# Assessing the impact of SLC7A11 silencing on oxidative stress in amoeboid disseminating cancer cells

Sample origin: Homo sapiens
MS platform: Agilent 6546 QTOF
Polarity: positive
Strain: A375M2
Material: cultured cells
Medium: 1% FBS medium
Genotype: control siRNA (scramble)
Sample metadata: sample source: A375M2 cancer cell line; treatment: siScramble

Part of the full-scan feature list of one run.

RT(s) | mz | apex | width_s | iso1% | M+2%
595 | 246.934 | 1.8e4 | 106 | - | -
596 | 495.239 | 1.4e4 | 7 | 34 | -
596 | 144.174 | 1.3e4 | 6 | - | -
596 | 269.112 | 8.1e3 | 11 | - | -
596 | 498.801 | 7.8e3 | 6 | 78 | -
596 | 352.338 | 5.4e3 | 37 | - | -
597 | 300.216 | 1.1e4 | 7 | - | -
597 | 109.942 | 8.4e3 | 80 | - | -
597 | 372.869 | 7.6e3 | 88 | - | -
597 | 996.596 | 6.1e3 | 6 | 49 | -
598 | 520.331 | 1.4e4 | 6 | 30 | -
599 | 334.221 | 1.6e4 | 5 | 27 | -
599 | 196.916 | 1.2e4 | 69 | - | -
599 | 394.851 | 6.2e3 | 80 | - | -
599 | 416.226 | 5.3e3 | 10 | - | -
600 | 239.966 | 1.2e4 | 108 | - | -
601 | 288.180 | 1.1e4 | 5 | - | -
601 | 609.306 | 6.6e3 | 5 | - | -
602 | 258.881 | 8.9e3 | 78 | - | -
603 | 376.892 | 1.3e4 | 96 | - | -
603 | 370.160 | 7.4e3 | 6 | - | -
603 | 610.808 | 6.5e3 | 9 | - | -
603 | 1123.076 | 6.3e3 | 8 | - | -
603 | 320.157 | 6.1e3 | 6 | - | -
604 | 657.273 | 1.1e4 | 5 | - | -
604 | 414.839 | 8.6e3 | 90 | - | -
604 | 202.085 | 6.6e3 | 4 | - | -
605 | 297.086 | 1.7e4 | 7 | - | -
606 | 275.105 | 2.4e4 | 6 | 16 | -
606 | 295.125 | 1.3e4 | 6 | 17 | -
606 | 564.356 | 1.3e4 | 6 | - | -
606 | 539.265 | 1.1e4 | 6 | - | -
606 | 118.927 | 8.0e3 | 90 | - | -
606 | 186.057 | 6.6e3 | 4 | - | -
606 | 180.080 | 6.2e3 | 4 | - | -
606 | 133.031 | 5.5e3 | 5 | - | -
607 | 236.909 | 5.5e3 | 20 | - | -
608 | 453.342 | 1.0e4 | 5 | - | -
608 | 491.298 | 5.9e3 | 4 | - | -
608 | 910.266 | 5.4e3 | 8 | - | -
609 | 819.044 | 1.4e4 | 7 | - | -
609 | 818.944 | 1.4e4 | 6 | - | -
609 | 909.937 | 1.2e4 | 8 | - | -
609 | 744.679 | 9.8e3 | 6 | - | -
609 | 1023.552 | 9.6e3 | 6 | - | -
609 | 1023.431 | 9.5e3 | 9 | 62 | -
609 | 910.276 | 9.3e3 | 7 | - | -
609 | 744.590 | 9.1e3 | 6 | - | -
609 | 744.860 | 8.9e3 | 7 | - | -
609 | 819.244 | 8.5e3 | 9 | - | -
609 | 1023.677 | 8.1e3 | 8 | - | -
609 | 1169.628 | 6.4e3 | 7 | - | -
609 | 1026.426 | 6.2e3 | 4 | - | -
609 | 909.714 | 5.2e3 | 9 | 249 | -
610 | 952.407 | 2.1e4 | 9 | 114 | -
610 | 290.195 | 1.9e4 | 5 | - | -
610 | 857.169 | 1.7e4 | 9 | 127 | -
610 | 909.827 | 1.6e4 | 6 | - | -
610 | 101.070 | 1.5e4 | 6 | - | -
610 | 115.086 | 1.4e4 | 6 | - | -
610 | 301.112 | 1.3e4 | 6 | - | -
610 | 910.158 | 1.3e4 | 6 | - | -
610 | 251.101 | 1.2e4 | 5 | - | -
610 | 781.607 | 1.2e4 | 8 | - | -
610 | 229.154 | 1.2e4 | 6 | - | -
610 | 1071.203 | 1.1e4 | 8 | 164 | -
610 | 744.771 | 9.8e3 | 6 | - | -
610 | 955.194 | 9.4e3 | 6 | - | -
610 | 1023.306 | 7.6e3 | 7 | 94 | -
610 | 857.061 | 7.6e3 | 8 | - | -
610 | 144.065 | 7.4e3 | 6 | - | -
610 | 112.111 | 7.3e3 | 6 | - | -
610 | 1224.656 | 7.1e3 | 8 | - | -
610 | 493.039 | 6.7e3 | 6 | - | -
610 | 653.332 | 6.6e3 | 4 | - | -
610 | 295.095 | 6.6e3 | 5 | - | -
610 | 818.844 | 6.4e3 | 8 | 130 | -
610 | 974.398 | 6.4e3 | 5 | - | -
610 | 781.883 | 6.1e3 | 7 | - | -
610 | 1074.573 | 5.6e3 | 11 | - | -
610 | 183.148 | 5.2e3 | 4 | - | -
611 | 779.427 | 2.5e4 | 7 | - | -
611 | 952.518 | 2.5e4 | 7 | - | -
611 | 857.268 | 2.5e4 | 8 | 63 | -
611 | 1071.580 | 2.3e4 | 7 | - | -
611 | 779.791 | 2.3e4 | 8 | - | -
611 | 279.130 | 2.2e4 | 5 | - | -
611 | 714.643 | 2.1e4 | 8 | - | -
611 | 212.156 | 1.9e4 | 8 | - | -
611 | 714.809 | 1.8e4 | 7 | - | -
611 | 779.335 | 1.7e4 | 7 | - | -
611 | 779.882 | 1.7e4 | 8 | - | -
611 | 859.865 | 1.5e4 | 5 | - | -
611 | 857.868 | 1.5e4 | 7 | - | -
611 | 334.115 | 1.5e4 | 6 | - | -
611 | 952.852 | 1.4e4 | 10 | - | -
611 | 859.665 | 1.3e4 | 7 | - | -
611 | 471.058 | 1.2e4 | 9 | - | -
611 | 142.158 | 1.2e4 | 6 | - | -
611 | 779.972 | 1.2e4 | 7 | - | -
611 | 1224.373 | 1.1e4 | 6 | - | -
611 | 857.780 | 1.1e4 | 8 | - | -
611 | 819.143 | 1.0e4 | 9 | - | -
611 | 859.466 | 9.9e3 | 9 | 55 | -
611 | 779.244 | 9.8e3 | 11 | - | -
611 | 954.735 | 9.4e3 | 7 | 102 | -
611 | 1071.212 | 9.0e3 | 7 | 193 | -
611 | 1224.230 | 8.8e3 | 6 | - | -
611 | 781.423 | 8.3e3 | 9 | - | -
611 | 781.699 | 8.3e3 | 9 | - | -
611 | 857.968 | 7.5e3 | 9 | - | -
611 | 780.063 | 7.3e3 | 8 | - | -
611 | 875.065 | 7.3e3 | 9 | - | -
611 | 861.761 | 7.1e3 | 7 | - | -
611 | 859.361 | 7.0e3 | 7 | - | -
611 | 922.009 | 6.9e3 | 7 | - | -
611 | 714.393 | 6.8e3 | 7 | - | -
611 | 1071.080 | 6.8e3 | 12 | 68 | -
611 | 819.445 | 6.6e3 | 7 | - | -
611 | 874.964 | 6.2e3 | 8 | - | -
611 | 716.470 | 6.0e3 | 7 | - | -
611 | 1093.325 | 5.9e3 | 9 | - | -
611 | 715.060 | 5.7e3 | 5 | - | -
611 | 861.966 | 5.3e3 | 10 | - | -
611 | 716.308 | 5.2e3 | 5 | 130 | -
612 | 779.700 | 2.5e4 | 9 | - | -
612 | 190.179 | 2.2e4 | 5 | - | -
612 | 1071.452 | 1.8e4 | 8 | - | -
612 | 714.726 | 1.6e4 | 9 | - | -
612 | 952.292 | 1.4e4 | 8 | 192 | -
612 | 406.278 | 1.4e4 | 4 | - | -
612 | 1071.330 | 1.3e4 | 8 | 73 | -
612 | 781.516 | 1.2e4 | 6 | - | -
612 | 1224.521 | 1.2e4 | 6 | - | -
612 | 714.559 | 1.2e4 | 9 | 129 | -
612 | 859.765 | 1.1e4 | 8 | - | -
612 | 954.846 | 9.7e3 | 10 | 91 | -
612 | 714.976 | 9.3e3 | 9 | - | -
612 | 1224.806 | 8.7e3 | 5 | - | -
612 | 1093.576 | 8.1e3 | 5 | - | -
612 | 1071.958 | 7.3e3 | 9 | - | -
612 | 1074.200 | 7.2e3 | 8 | - | -
612 | 957.289 | 7.0e3 | 10 | 106 | -
612 | 972.067 | 6.2e3 | 6 | - | -
612 | 1074.452 | 5.9e3 | 7 | - | -
612 | 972.176 | 5.8e3 | 8 | - | -
612 | 954.624 | 5.6e3 | 5 | 263 | -
612 | 1224.951 | 5.4e3 | 6 | - | -
613 | 859.565 | 1.4e4 | 7 | - | -
613 | 1107.002 | 6.6e3 | 11 | 118 | -
613 | 780.154 | 6.4e3 | 10 | - | -
613 | 906.278 | 6.2e3 | 9 | - | -
613 | 1107.222 | 6.1e3 | 9 | - | -
613 | 1249.656 | 5.8e3 | 6 | - | -
613 | 1074.330 | 5.6e3 | 11 | - | -
613 | 874.864 | 5.2e3 | 10 | - | -
614 | 198.940 | 2.1e4 | 137 | - | -
614 | 830.422 | 1.2e4 | 7 | - | -
614 | 766.774 | 1.0e4 | 9 | - | -
614 | 766.701 | 1.0e4 | 11 | - | -
614 | 906.010 | 8.0e3 | 8 | - | -
614 | 905.733 | 6.7e3 | 7 | - | -
614 | 830.337 | 6.5e3 | 12 | 97 | -
614 | 861.865 | 6.1e3 | 6 | - | -
614 | 996.399 | 5.5e3 | 10 | - | -
615 | 318.163 | 1.6e4 | 5 | 29 | -
615 | 608.383 | 1.3e4 | 5 | - | -
615 | 583.291 | 1.2e4 | 6 | - | -
615 | 905.914 | 8.2e3 | 9 | - | -
615 | 830.757 | 7.1e3 | 10 | - | -
615 | 766.852 | 6.4e3 | 11 | - | -
615 | 952.302 | 6.3e3 | 8 | - | -
615 | 103.955 | 5.7e3 | 79 | - | -
615 | 996.608 | 5.2e3 | 11 | - | -
616 | 830.504 | 9.7e3 | 7 | - | -
616 | 830.590 | 9.0e3 | 10 | - | -
616 | 102.942 | 7.1e3 | 90 | - | -
616 | 906.092 | 6.5e3 | 11 | - | -
616 | 790.881 | 6.0e3 | 7 | - | -
616 | 1107.119 | 5.8e3 | 8 | - | -
616 | 905.816 | 5.3e3 | 8 | - | -
617 | 830.670 | 9.2e3 | 7 | - | -
617 | 767.004 | 7.8e3 | 7 | - | -
617 | 766.623 | 6.5e3 | 8 | - | -
617 | 195.112 | 6.3e3 | 8 | - | -
618 | 372.151 | 1.2e4 | 5 | - | -
618 | 779.709 | 8.0e3 | 10 | - | -
618 | 264.046 | 6.8e3 | 15 | - | -
618 | 697.358 | 6.7e3 | 4 | - | -
618 | 869.973 | 6.3e3 | 7 | - | -
619 | 279.130 | 1.1e4 | 5 | - | -
619 | 127.086 | 8.4e3 | 5 | - | -
620 | 113.070 | 8.8e3 | 5 | - | -
620 | 952.526 | 5.5e3 | 10 | - | -
621 | 278.905 | 8.1e3 | 87 | - | -
622 | 340.176 | 2.4e4 | 6 | - | -
622 | 713.419 | 2.3e4 | 6 | 40 | -
622 | 1028.788 | 5.9e3 | 9 | - | -
623 | 652.407 | 1.1e4 | 6 | - | -
623 | 158.968 | 7.3e3 | 51 | - | -
